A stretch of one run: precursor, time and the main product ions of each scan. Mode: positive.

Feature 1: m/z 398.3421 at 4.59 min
398.340:999 393.974:197 290.925:117 289.105:129 254.926:146 243.938:117 133.971:136 117.959:124 115.960:469 113.959:118

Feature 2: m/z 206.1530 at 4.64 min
177.023:98 173.084:86 161.077:95 154.938:77 118.061:86 116.952:83 115.055:86 106.072:205 105.069:999 103.054:245

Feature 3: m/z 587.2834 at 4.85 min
587.283:999 585.268:144 558.013:331 455.984:171 343.122:150 300.142:233 299.138:464 297.120:107 256.148:110 233.049:113

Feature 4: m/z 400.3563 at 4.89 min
400.355:999 398.341:741 393.972:99 373.963:95 333.947:94 290.925:109 287.953:99 247.936:103 117.958:210 115.961:245

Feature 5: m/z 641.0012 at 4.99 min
604.611:193 602.023:999 540.007:200 538.004:173 517.999:183 456.010:156 315.169:169 291.938:166 192.047:164 191.113:215

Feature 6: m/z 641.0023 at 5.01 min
622.029:294 602.021:999 582.020:326 566.163:182 527.111:168 522.008:176 477.126:168 417.145:174 370.954:163 356.167:163

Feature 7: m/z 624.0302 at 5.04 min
624.031:21 622.027:999 558.014:46 541.006:18 540.004:122 477.988:44 475.991:30 455.985:24 413.975:22 393.970:29

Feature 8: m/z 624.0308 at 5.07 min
624.031:25 622.027:999 558.014:42 541.004:15 540.004:124 477.987:47 475.992:31 455.985:28 415.970:20 393.970:31

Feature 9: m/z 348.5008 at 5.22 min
287.208:544 221.091:561 218.081:666 203.084:228 192.062:219 175.086:999 159.067:263 158.059:302 149.070:628 130.065:340

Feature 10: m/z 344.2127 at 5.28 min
344.212:999 330.191:147 329.185:111 328.182:164 297.229:68 252.123:189 242.086:68 218.084:114 130.062:75 120.082:70

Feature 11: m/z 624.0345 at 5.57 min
624.034:17 622.031:999 558.015:43 541.008:15 540.006:121 477.990:46 475.994:31 455.988:27 413.977:21 393.972:33

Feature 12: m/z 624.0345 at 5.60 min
624.034:24 622.031:999 558.017:42 540.007:118 477.990:49 475.994:30 455.987:30 415.973:21 393.972:35 331.955:20

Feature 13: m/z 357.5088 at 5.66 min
344.205:208 343.206:350 342.197:999 337.207:170 287.160:173 256.272:173 252.163:261 207.043:176 194.132:170 120.982:173

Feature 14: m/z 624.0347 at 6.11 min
624.035:25 622.031:999 558.017:39 540.007:108 477.990:43 475.994:24 455.989:21 415.973:19 413.977:15 393.971:28

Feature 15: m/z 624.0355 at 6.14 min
624.036:26 622.031:999 558.018:36 541.007:17 540.007:112 477.990:49 475.995:27 455.989:27 413.977:20 393.972:25

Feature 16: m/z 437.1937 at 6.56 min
437.194:185 435.270:123 337.108:52 303.128:50 300.260:49 299.258:999 268.264:126 255.210:46 225.221:51 155.015:75

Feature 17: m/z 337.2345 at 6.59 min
337.235:999 274.131:169 265.132:257 256.910:169 229.124:161 186.130:174 151.076:332 149.075:161 136.933:179 121.100:169

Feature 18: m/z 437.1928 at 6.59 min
437.193:115 300.263:82 299.258:999 268.264:192 243.231:37 225.220:30 216.064:35 155.010:79 98.984:33 95.087:28

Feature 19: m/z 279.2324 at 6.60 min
228.975:143 219.176:101 210.968:305 199.071:88 192.957:486 172.952:154 154.942:793 136.930:999 133.067:108 118.921:367

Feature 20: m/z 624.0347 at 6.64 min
624.034:24 622.031:999 558.018:47 540.007:121 477.990:52 475.994:29 455.988:26 415.972:20 393.972:32 331.955:23

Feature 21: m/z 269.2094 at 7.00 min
269.212:115 228.977:133 210.971:210 194.987:128 192.958:299 190.964:141 172.952:219 154.940:373 136.931:999 118.920:126

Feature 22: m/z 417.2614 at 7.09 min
417.262:999 315.231:287 293.177:245 257.201:171 189.160:213 187.145:204 161.133:153 159.119:175 135.118:217 123.114:204

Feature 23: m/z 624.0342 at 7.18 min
624.035:21 622.031:999 558.016:43 540.007:117 477.990:47 475.994:29 455.986:23 413.978:20 393.971:29 331.953:16

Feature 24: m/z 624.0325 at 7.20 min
624.031:21 622.029:999 558.016:39 541.008:18 540.005:120 477.989:47 475.993:30 455.986:25 415.971:19 393.970:30

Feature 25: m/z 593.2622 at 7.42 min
593.265:999 591.384:104 326.129:113 310.134:110 309.128:165 308.126:917 300.141:194 299.138:709 290.254:103 180.102:477

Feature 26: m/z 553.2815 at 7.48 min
553.280:999 535.267:52 525.299:39 524.238:55 510.265:85 509.254:154 481.262:42 465.231:70 453.264:70 324.171:42

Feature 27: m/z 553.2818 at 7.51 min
553.282:999 535.278:77 525.284:141 524.245:88 509.258:129 481.258:55 480.219:58 465.229:98 453.265:69 415.261:64

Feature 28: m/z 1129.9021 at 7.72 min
361.301:32 360.298:249 359.295:999 342.289:34 341.284:137 323.274:47 263.201:30 249.185:34 195.138:37 149.132:33

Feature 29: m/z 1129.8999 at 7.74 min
361.301:43 360.297:274 359.294:999 342.287:44 341.284:146 323.272:51 249.186:35 195.138:41 163.147:37 149.132:34

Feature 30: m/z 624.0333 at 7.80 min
624.033:23 622.030:999 558.015:49 541.007:20 540.006:110 477.989:56 475.993:33 455.988:28 415.973:17 393.971:33

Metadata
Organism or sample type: Homo sapiens
MS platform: maXis
Preparation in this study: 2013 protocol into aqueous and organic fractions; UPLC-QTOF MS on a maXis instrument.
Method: organic extract, maXis
Material: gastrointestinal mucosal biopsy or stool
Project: Human dataset
